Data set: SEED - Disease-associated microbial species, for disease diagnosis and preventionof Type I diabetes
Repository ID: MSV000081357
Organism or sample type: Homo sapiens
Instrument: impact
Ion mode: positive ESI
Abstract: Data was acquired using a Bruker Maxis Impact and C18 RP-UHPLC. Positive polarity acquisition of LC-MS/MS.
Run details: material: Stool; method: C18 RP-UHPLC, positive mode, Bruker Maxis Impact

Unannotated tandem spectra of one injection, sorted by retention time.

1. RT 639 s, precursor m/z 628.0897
# m/z,Int.
628.0881,1.00
317.1709,0.80
625.5002,0.73
626.5073,0.32
626.4198,0.12
447.2918,0.12
563.3762,0.11
318.1749,0.10
609.4095,0.10
389.2502,0.09
609.7439,0.08
621.4165,0.08
409.2663,0.07
505.3306,0.07
438.2877,0.06
467.3110,0.06
380.2460,0.06
315.1552,0.06

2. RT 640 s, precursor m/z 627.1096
# m/z,Int.
625.5016,1.00
317.1711,0.87
389.2476,0.16
447.2935,0.14
318.1732,0.13
621.4188,0.13
563.3766,0.13
409.2669,0.10
467.3118,0.09
505.3328,0.08
331.2082,0.07
380.2458,0.07
496.3293,0.06
321.3241,0.06
624.0349,0.06
438.2907,0.06
371.2402,0.06
609.4098,0.05

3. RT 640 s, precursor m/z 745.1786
# m/z,Int.
745.1799,1.00
699.4944,0.15
700.4945,0.09
729.2379,0.06
743.4990,0.05
729.4835,0.04
743.5455,0.04
729.7366,0.03
741.4846,0.02
743.5914,0.02
728.9869,0.02
701.5013,0.02
741.5859,0.02
226.9504,0.02
409.2654,0.02
729.9918,0.01
741.9819,0.01
419.2489,0.01

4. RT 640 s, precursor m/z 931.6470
# m/z,Int.
931.6458,1.00
621.4141,0.01
563.3756,0.01
505.3359,0.01
679.4617,0.01
737.5059,0.01
903.1323,0.01
447.2854,0.01
175.1316,0.01
795.5388,0.01

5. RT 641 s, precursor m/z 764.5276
# m/z,Int.
764.5294,1.00
699.4911,0.23
745.1807,0.08
700.4935,0.06
762.2573,0.06
762.0090,0.05
744.8482,0.05
762.5079,0.05
745.5128,0.04
745.8474,0.03
763.0090,0.02
762.7524,0.02
729.2330,0.02
701.5069,0.02
761.5182,0.02
729.4890,0.02
762.5688,0.01
226.9526,0.01

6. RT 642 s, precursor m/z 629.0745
# m/z,Int.
629.0740,1.00
317.1610,0.02
626.4835,0.01

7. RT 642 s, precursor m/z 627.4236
# m/z,Int.
317.1613,1.00
625.4821,0.77
447.2770,0.23
621.3969,0.23
505.3178,0.20
563.3566,0.20
389.2349,0.17
409.2571,0.15
318.1627,0.15
438.2728,0.15
467.2914,0.13
496.3120,0.10
380.2303,0.10
331.1973,0.09
371.2275,0.08
186.1178,0.08

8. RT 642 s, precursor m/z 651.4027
# m/z,Int.
629.0743,1.00
628.7402,0.83
337.0928,0.70
629.4089,0.63
629.7420,0.28
338.0959,0.16
648.6675,0.09
630.0757,0.07
648.4155,0.07
648.9163,0.06
649.1653,0.04
649.4636,0.03
649.4152,0.02
608.3976,0.02

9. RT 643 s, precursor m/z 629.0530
# m/z,Int.
629.0525,1.00
317.1501,0.01

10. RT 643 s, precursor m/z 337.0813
# m/z,Int.
337.0806,1.00
335.1614,0.13
321.0757,0.03
320.0716,0.03
335.2025,0.02
292.0794,0.02
306.0563,0.02

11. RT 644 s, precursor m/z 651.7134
# m/z,Int.
629.0524,1.00
628.7190,0.93
337.0815,0.70
629.3881,0.60
629.7204,0.31
338.0848,0.14
630.0551,0.10
648.3976,0.07
648.8936,0.06
648.6442,0.05
649.1462,0.03
630.3850,0.03
608.3792,0.03
649.3954,0.03
648.7322,0.03
649.4893,0.02

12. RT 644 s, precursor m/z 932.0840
# m/z,Int.
932.0848,1.00
930.5786,0.01
621.3769,0.01

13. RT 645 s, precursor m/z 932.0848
# m/z,Int.
932.0852,1.00
930.5676,0.01
505.2998,0.01
737.4535,0.01
679.4114,0.01
621.3745,0.01

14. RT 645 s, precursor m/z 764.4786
# m/z,Int.
764.4770,1.00
699.4453,0.08
745.1300,0.03
744.7977,0.02
700.4493,0.02
745.4647,0.02
762.7125,0.02
762.2122,0.02
762.4540,0.01
745.7941,0.01
226.9350,0.01
761.5263,0.01
761.9615,0.01
762.5339,0.01
438.2622,0.01
761.4888,0.01
496.2989,0.01
729.9349,0.01

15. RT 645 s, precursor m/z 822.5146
# m/z,Int.
822.5151,1.00
764.4828,0.02
820.9890,0.02
685.4709,0.02
628.7203,0.02
820.7409,0.01
764.8015,0.01
447.2625,0.01
820.4968,0.01
467.2822,0.01
438.2614,0.01
525.3151,0.01
802.8301,0.01
583.3608,0.01
809.9753,0.01
819.5046,0.01
765.1466,0.01
496.2955,0.01

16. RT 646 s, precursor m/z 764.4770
# m/z,Int.
764.4772,1.00
745.1292,0.02
699.4467,0.02
744.7982,0.02
745.4619,0.02
762.2086,0.01
761.5072,0.01
496.2945,0.01
226.9339,0.01
409.2411,0.01
761.9567,0.01
467.2796,0.01
438.2576,0.01
525.3142,0.01
700.4521,0.01
762.4526,0.01
729.4456,0.01
629.3888,0.01

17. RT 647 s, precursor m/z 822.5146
# m/z,Int.
822.5159,1.00
820.5113,0.02
764.4738,0.02
820.9985,0.02
820.7443,0.02
467.2795,0.02
764.8092,0.01
438.2591,0.01
764.1337,0.01
629.0544,0.01
628.7153,0.01
525.8210,0.01
496.2975,0.01
226.9353,0.01
787.7080,0.01
765.1395,0.01
525.3130,0.01
563.3448,0.01

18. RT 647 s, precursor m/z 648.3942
# m/z,Int.
628.7200,1.00
629.0543,0.86
629.3884,0.46
337.0822,0.41
648.4004,0.25
629.7219,0.21
338.0854,0.06
630.0577,0.05
608.3812,0.02

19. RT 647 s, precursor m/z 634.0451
# m/z,Int.
630.3936,1.00
630.7245,0.73
226.9359,0.66
634.0461,0.47
630.0546,0.37
319.1644,0.33
631.4366,0.32
629.7225,0.23
158.9521,0.22
631.0621,0.21
632.4506,0.20
629.0563,0.14
281.2287,0.08
632.5174,0.08
629.3898,0.07
630.5763,0.07
320.1702,0.06
307.2442,0.05

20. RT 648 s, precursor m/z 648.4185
# m/z,Int.
628.7404,1.00
629.0743,0.89
337.0933,0.57
629.4101,0.48
648.4203,0.41
629.7426,0.18
338.0981,0.07
630.0786,0.06
628.9785,0.02

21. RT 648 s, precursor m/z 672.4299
# m/z,Int.
672.4289,1.00
628.7399,0.82
629.0744,0.69
629.4110,0.41
648.4218,0.36
648.0887,0.28
629.7407,0.22
333.1562,0.17
648.7573,0.15
385.2219,0.15
669.4896,0.13
670.4305,0.12
226.9428,0.11
647.7501,0.11
670.6769,0.10
630.0835,0.09
670.5051,0.09
670.1755,0.07

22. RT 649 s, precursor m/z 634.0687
# m/z,Int.
630.4131,1.00
630.7466,0.74
226.9431,0.71
634.0689,0.56
319.1779,0.48
158.9580,0.40
631.4642,0.40
630.0771,0.33
631.0859,0.28
629.7441,0.27
629.4070,0.22
632.4704,0.18
320.1786,0.15
632.5439,0.13
90.9737,0.12
324.1932,0.10
307.2506,0.08
630.6024,0.06

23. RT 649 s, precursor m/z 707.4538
# m/z,Int.
365.1227,1.00
707.4598,0.84
366.1259,0.16
705.4009,0.09
705.9025,0.09
705.4852,0.08
704.4730,0.08
704.5181,0.06
226.9407,0.04
704.9644,0.04
365.0710,0.04
629.0724,0.04
705.1119,0.03
696.1900,0.03
705.8035,0.03
704.5974,0.03
695.9424,0.03
158.9600,0.03

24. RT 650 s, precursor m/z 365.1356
# m/z,Int.
365.1359,1.00
90.9765,0.24
158.9644,0.13
226.9497,0.05
243.0993,0.05
105.0334,0.03
363.2106,0.02

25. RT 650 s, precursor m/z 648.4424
# m/z,Int.
648.4427,1.00
628.7610,0.53
629.0960,0.45
337.1041,0.44
629.4307,0.27
629.7648,0.10
338.1074,0.06
630.0997,0.03
645.4873,0.02

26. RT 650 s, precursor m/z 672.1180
# m/z,Int.
648.1076,1.00
672.1165,0.84
648.4440,0.72
629.0937,0.41
648.7773,0.40
628.7607,0.38
629.4316,0.34
649.1133,0.19
670.4507,0.15
385.2338,0.13
647.4374,0.11
333.1669,0.11
629.7631,0.10
669.4421,0.09
647.7698,0.07
670.1973,0.07
669.9446,0.07
226.9506,0.06

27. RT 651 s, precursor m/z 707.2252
# m/z,Int.
365.1352,1.00
707.2237,0.94
366.1378,0.24
705.4932,0.19
704.9949,0.12
705.4336,0.12
704.4940,0.11
226.9509,0.07
648.1062,0.06
703.5399,0.06
648.4433,0.06
703.4707,0.04
628.7628,0.04
704.6168,0.04
705.1487,0.04
649.1132,0.03
629.0922,0.03
313.1941,0.03

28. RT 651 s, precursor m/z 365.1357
# m/z,Int.
365.1364,1.00
90.9767,0.21
158.9632,0.17
243.1002,0.08
226.9503,0.07
363.2112,0.04
105.0338,0.03
349.1918,0.03
163.0734,0.02

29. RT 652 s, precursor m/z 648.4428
# m/z,Int.
648.4430,1.00
337.1037,0.18
628.7605,0.14
629.0954,0.13
629.4301,0.06
338.1077,0.02
629.7641,0.02
630.0981,0.01
645.4946,0.01
409.2687,0.01
447.2901,0.01
621.4139,0.01
380.2475,0.01
496.3264,0.01
467.3093,0.01
389.2536,0.01

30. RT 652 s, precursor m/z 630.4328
# m/z,Int.
628.7611,1.00
630.4326,0.02

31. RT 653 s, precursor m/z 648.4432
# m/z,Int.
648.4432,1.00
337.1039,0.12
628.7624,0.07
629.0951,0.06
629.4285,0.03
338.1069,0.01
629.7656,0.01
447.2927,0.01

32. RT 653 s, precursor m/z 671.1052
# m/z,Int.
648.4438,1.00
648.1092,0.95
648.7783,0.61
649.1121,0.34
649.4453,0.11
628.7660,0.09
629.0989,0.08
647.4327,0.07
647.7690,0.06
669.4676,0.03
385.2319,0.03
629.4276,0.03
265.9637,0.03
629.7651,0.02
649.7833,0.02
669.5198,0.02
226.9522,0.02
389.2322,0.02

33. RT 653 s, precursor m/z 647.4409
# m/z,Int.
647.4377,1.00
337.1042,0.96
628.7632,0.61
629.0966,0.49
629.4296,0.30
338.1064,0.12
447.2917,0.09
629.7598,0.08
389.2512,0.08
438.2834,0.08
645.4976,0.07
505.3373,0.07
409.2678,0.07
496.3297,0.06
467.3066,0.05
621.4265,0.05
563.3786,0.05

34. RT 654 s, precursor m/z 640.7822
# m/z,Int.
638.4280,1.00
638.0940,0.76
638.7620,0.57
639.0978,0.26
637.6813,0.13
467.3080,0.13
317.1744,0.12
637.9295,0.11
409.2665,0.10
380.2469,0.10
447.2942,0.09
389.2500,0.09
438.2863,0.08
638.1766,0.08
467.8124,0.07
637.4266,0.07
351.2262,0.06
117.0908,0.06

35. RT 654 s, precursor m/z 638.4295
# m/z,Int.
638.4273,1.00
226.9501,0.25
438.2885,0.17
447.2935,0.14
467.3103,0.13
496.3321,0.12
380.2440,0.11
389.2521,0.10
158.9633,0.09
409.7655,0.08
409.2635,0.08
351.2232,0.07
380.7457,0.07
505.3329,0.07
554.3666,0.07
622.6747,0.06
467.8120,0.06
622.7617,0.06

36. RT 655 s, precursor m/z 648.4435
# m/z,Int.
648.4430,1.00
337.1041,0.05
628.7639,0.02
629.0934,0.01
629.4286,0.01
338.1059,0.01

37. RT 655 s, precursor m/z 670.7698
# m/z,Int.
648.4426,1.00
648.1082,0.81
648.7780,0.66
649.1116,0.29
649.4453,0.09
647.4361,0.04
649.7832,0.03
647.7721,0.02

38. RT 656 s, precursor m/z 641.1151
# m/z,Int.
638.0930,1.00
638.4284,0.93
638.7597,0.67
639.0957,0.32
409.2681,0.19
389.2507,0.17
447.2906,0.17
639.4323,0.17
438.2896,0.16
496.3293,0.14
317.1720,0.14
467.3073,0.13
380.2462,0.13
505.3338,0.12
638.9496,0.11
313.2000,0.09
409.7685,0.09
351.2255,0.09

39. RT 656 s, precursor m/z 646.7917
# m/z,Int.
337.1037,1.00
447.2921,0.22
621.4141,0.20
389.2514,0.20
563.3743,0.18
628.7613,0.17
409.2667,0.17
505.3340,0.17
438.2855,0.16
467.3055,0.16
643.4855,0.15
317.1717,0.14
629.0959,0.13
496.3292,0.12
467.8080,0.11
525.3505,0.11
117.0909,0.11
622.4251,0.10

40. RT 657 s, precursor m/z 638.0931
# m/z,Int.
638.0914,1.00
226.9507,0.45
409.2663,0.40
438.2907,0.33
447.2913,0.31
467.3110,0.30
380.2461,0.28
496.3282,0.23
389.2509,0.22
158.9632,0.21
525.3506,0.18
351.2246,0.17
117.0910,0.14
409.7673,0.14
371.2383,0.13
438.7903,0.12
496.8356,0.12
313.1978,0.12

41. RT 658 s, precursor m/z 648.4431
# m/z,Int.
648.4427,1.00
337.1040,0.02

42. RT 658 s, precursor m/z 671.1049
# m/z,Int.
648.4432,1.00
648.1083,0.95
648.7776,0.69
649.1124,0.31
649.4470,0.12
649.7794,0.03

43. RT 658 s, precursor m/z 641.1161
# m/z,Int.
638.4297,1.00
638.0933,0.96
638.7607,0.75
438.2886,0.52
467.3095,0.45
409.2677,0.43
447.2920,0.42
389.2507,0.41
496.3305,0.36
380.2468,0.35
639.0989,0.30
351.2251,0.23
467.8101,0.23
409.7678,0.22
505.3315,0.21
638.9471,0.21
525.3514,0.20
438.7886,0.20

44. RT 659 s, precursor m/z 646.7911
# m/z,Int.
337.1041,1.00
447.2935,0.34
563.3752,0.34
409.2675,0.30
621.4180,0.27
438.2863,0.25
505.3322,0.23
389.2514,0.21
380.2450,0.20
317.1703,0.19
467.3090,0.18
643.4893,0.17
117.0903,0.14
380.7477,0.13
496.3291,0.13
342.2189,0.13
525.3540,0.12
628.7629,0.12

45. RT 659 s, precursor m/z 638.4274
# m/z,Int.
638.4299,1.00
467.3091,0.51
438.2892,0.50
409.2667,0.42
447.2907,0.41
380.2471,0.38
496.3299,0.34
389.2509,0.33
158.9635,0.25
226.9504,0.25
351.2270,0.23
525.3514,0.22
467.8116,0.20
438.7926,0.20
409.7686,0.20
505.3346,0.20
496.8325,0.18
313.1985,0.17

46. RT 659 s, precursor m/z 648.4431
# m/z,Int.
648.4426,1.00
337.1048,0.01

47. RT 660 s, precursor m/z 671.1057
# m/z,Int.
648.4435,1.00
648.1085,0.94
648.7780,0.67
649.1119,0.31
649.4472,0.12
649.7777,0.03
667.7895,0.02

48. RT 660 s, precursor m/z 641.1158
# m/z,Int.
638.4328,1.00
638.0943,0.78
409.2670,0.74
438.2877,0.70
467.3091,0.69
447.2929,0.60
380.2469,0.51
389.2513,0.47
638.7606,0.42
438.7907,0.39
496.3301,0.37
638.9512,0.36
525.3503,0.34
351.2252,0.27
505.3351,0.26
409.7687,0.26
380.7451,0.25
467.8107,0.23

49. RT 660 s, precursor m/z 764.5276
# m/z,Int.
764.5283,1.00
648.4463,0.01
648.1101,0.01
226.9499,0.01
467.3111,0.01
761.5436,0.01
496.3358,0.01
467.8079,0.01
438.2872,0.01
525.3483,0.01
409.2665,0.01
737.4964,0.01
761.7722,0.01
648.7808,0.01

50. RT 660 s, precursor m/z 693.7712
# m/z,Int.
648.4421,1.00
648.1071,0.99
648.7776,0.63
691.7994,0.51
691.4625,0.44
692.1320,0.39
649.1108,0.23
649.4462,0.10
674.4587,0.10
226.9506,0.07
691.5670,0.06
692.2078,0.06
674.2015,0.06
673.9538,0.06
216.9229,0.06
649.7780,0.04
674.7016,0.04
690.5565,0.04

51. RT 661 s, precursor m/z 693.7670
# m/z,Int.
648.4439,1.00
648.1087,0.98
648.7775,0.61
691.4640,0.59
691.7986,0.59
692.1322,0.42
649.1090,0.27
649.4435,0.10
674.4575,0.10
226.9512,0.08
674.2011,0.07
667.7883,0.06
690.5603,0.05
691.1287,0.04
673.9603,0.04
691.9568,0.04
674.7014,0.04
690.6029,0.04

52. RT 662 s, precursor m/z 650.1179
# m/z,Int.
648.4424,1.00
648.1080,0.93

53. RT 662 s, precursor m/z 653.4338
# m/z,Int.
337.1040,1.00
649.7814,0.36
650.1145,0.27
338.1079,0.21
651.6969,0.16
649.4432,0.15
651.4461,0.13
653.4369,0.11
650.4476,0.09
649.1107,0.07
648.7761,0.05
648.4398,0.04
226.9496,0.03
628.7613,0.03
629.0912,0.02
339.1067,0.02

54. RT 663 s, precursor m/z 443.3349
# m/z,Int.
443.3343,1.00
389.1696,0.06
179.0663,0.05
441.3173,0.05
315.0949,0.03
440.5155,0.02
333.1046,0.02
259.0313,0.02
90.9779,0.02
343.1648,0.02
197.0814,0.02
440.4792,0.02

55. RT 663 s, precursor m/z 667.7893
# m/z,Int.
648.1094,1.00
648.4439,0.89
648.7779,0.51
649.1112,0.21
667.7886,0.14
649.4456,0.06
664.4664,0.02

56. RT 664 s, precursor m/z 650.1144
# m/z,Int.
648.4431,1.00
648.1085,0.92

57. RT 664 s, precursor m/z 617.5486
# m/z,Int.
617.5468,1.00
333.2030,0.13
333.2758,0.12
540.0093,0.10
615.4103,0.06
615.6771,0.06
614.5927,0.05
558.0131,0.05
415.9734,0.05
615.9220,0.04
614.5142,0.04
226.9498,0.04
615.4912,0.04
615.5886,0.04
477.9845,0.04
337.1076,0.03
393.9716,0.03
307.2617,0.03

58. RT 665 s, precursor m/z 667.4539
# m/z,Int.
648.1091,1.00
648.4437,0.94
648.7776,0.56
667.4560,0.50
649.1136,0.20
649.4471,0.05
664.4702,0.03
665.4649,0.02
665.5594,0.02

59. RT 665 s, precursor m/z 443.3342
# m/z,Int.
443.3341,1.00
179.0672,0.06
315.0976,0.06
389.1669,0.04
440.5115,0.04
333.1050,0.04
259.0347,0.03
441.2924,0.02
129.9854,0.01
287.1005,0.01
90.9759,0.01

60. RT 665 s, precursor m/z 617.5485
# m/z,Int.
617.5478,1.00
540.0051,0.10
333.2031,0.09
333.2750,0.09
477.9891,0.06
614.4255,0.05
614.5237,0.04
615.4707,0.04
615.4261,0.04
614.6031,0.04
615.5436,0.04
558.0186,0.03
475.9939,0.03
615.5925,0.03
615.9172,0.03
334.2850,0.03
614.7562,0.02
615.6652,0.02

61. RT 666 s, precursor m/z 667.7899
# m/z,Int.
648.1091,1.00
648.4429,0.94
667.7907,0.90
648.7770,0.50
649.1134,0.23
649.4476,0.06
665.5719,0.03
664.4686,0.03
665.4645,0.02

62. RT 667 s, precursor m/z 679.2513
# m/z,Int.
365.1358,1.00
337.1035,0.48
366.1385,0.20
648.1096,0.14
648.4427,0.14
648.7760,0.09
338.1083,0.08
677.4559,0.04
657.7742,0.04
367.1382,0.03
657.4374,0.03
649.1184,0.03
226.9509,0.03
663.2100,0.02

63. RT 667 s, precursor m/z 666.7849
# m/z,Int.
648.1094,1.00
648.4432,0.95
648.7766,0.50
666.7844,0.31
663.4603,0.19
649.1108,0.14
664.4655,0.07
663.1995,0.07
663.7012,0.05
649.4497,0.04
226.9537,0.03
663.9470,0.03

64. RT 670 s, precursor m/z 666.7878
# m/z,Int.
648.4434,1.00
648.1079,0.96
666.7839,0.95
663.4601,0.50
648.7753,0.46
663.6997,0.21
664.4617,0.21
663.2012,0.18
649.1132,0.17
663.9503,0.08
467.3083,0.08
438.2883,0.07
389.2485,0.07
505.3352,0.07
409.2663,0.07
380.2465,0.06
663.5272,0.06
664.5398,0.06

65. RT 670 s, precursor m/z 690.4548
# m/z,Int.
667.4559,1.00
667.7902,0.97
668.1250,0.62
668.4594,0.33
668.7943,0.11
666.7843,0.09
648.4428,0.07
648.1105,0.07
667.1193,0.06
674.4561,0.05
674.2034,0.05
687.5119,0.04
669.1266,0.04
673.9517,0.04
226.9503,0.03
668.0369,0.03
674.7025,0.02
648.7805,0.02

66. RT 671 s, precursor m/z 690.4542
# m/z,Int.
667.7905,1.00
667.4555,0.99
668.1248,0.68
668.4600,0.32
668.7936,0.16
667.1168,0.06
674.2025,0.05
648.4462,0.05
669.1290,0.04
666.7841,0.04
674.4584,0.03
687.4835,0.03
648.1155,0.02
673.9551,0.02
667.6813,0.02

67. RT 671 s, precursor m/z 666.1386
# m/z,Int.
663.4547,1.00
648.1085,0.77
663.1954,0.74
648.4442,0.58
662.9471,0.56
663.6958,0.42
664.4614,0.36
648.7753,0.28
663.9518,0.17
467.3101,0.17
409.2647,0.15
438.2885,0.14
389.2489,0.14
621.4191,0.13
563.3757,0.12
525.3549,0.12
447.2920,0.11
380.2446,0.10

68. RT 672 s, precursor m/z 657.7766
# m/z,Int.
657.7740,1.00
317.1714,0.32
654.5312,0.20
409.2678,0.19
447.2913,0.16
380.2465,0.14
467.3081,0.13
496.3308,0.13
525.3524,0.12
438.2872,0.11
389.2515,0.11
505.3338,0.10
655.5431,0.09
496.8340,0.07
467.8077,0.07
409.7714,0.07
351.2229,0.06
117.0904,0.06

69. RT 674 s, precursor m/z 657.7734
# m/z,Int.
657.7742,1.00
317.1721,0.77
438.2864,0.37
467.3092,0.35
409.2674,0.34
447.2924,0.26
654.5337,0.23
496.3317,0.23
389.2512,0.22
380.2470,0.22
351.2266,0.19
467.8094,0.19
409.7678,0.17
438.7881,0.16
525.3497,0.16
318.1759,0.15
496.8283,0.14
313.1960,0.13

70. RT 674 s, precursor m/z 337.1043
# m/z,Int.
337.1049,1.00
335.1830,0.11
321.0940,0.02
292.0981,0.02
304.0977,0.02
320.0930,0.01

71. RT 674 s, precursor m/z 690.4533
# m/z,Int.
667.7906,1.00
667.4561,0.89
668.1248,0.63
668.4591,0.29
668.7943,0.12
669.1291,0.03

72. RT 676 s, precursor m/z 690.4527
# m/z,Int.
667.7916,1.00
667.4564,0.97
668.1252,0.59
668.4604,0.31
668.7939,0.12
669.1302,0.03

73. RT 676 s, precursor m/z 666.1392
# m/z,Int.
663.4534,1.00
663.1979,0.71
663.6983,0.39
662.9401,0.35
409.2675,0.32
447.2914,0.31
664.4702,0.29
467.3102,0.27
563.3755,0.24
389.2507,0.23
505.3320,0.22
380.2455,0.22
621.4214,0.22
438.2861,0.21
496.3298,0.20
663.9479,0.16
648.1144,0.15
467.8119,0.13

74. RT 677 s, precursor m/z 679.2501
# m/z,Int.
365.1349,1.00
337.1039,0.48
366.1385,0.24
677.4596,0.12
338.1060,0.10
676.7866,0.09
677.1229,0.08
447.2903,0.07
621.4179,0.07
389.2520,0.06
505.3350,0.06
663.1997,0.05
563.3757,0.04
622.4214,0.04
467.3078,0.04
676.5174,0.03
662.9518,0.03
677.5385,0.03
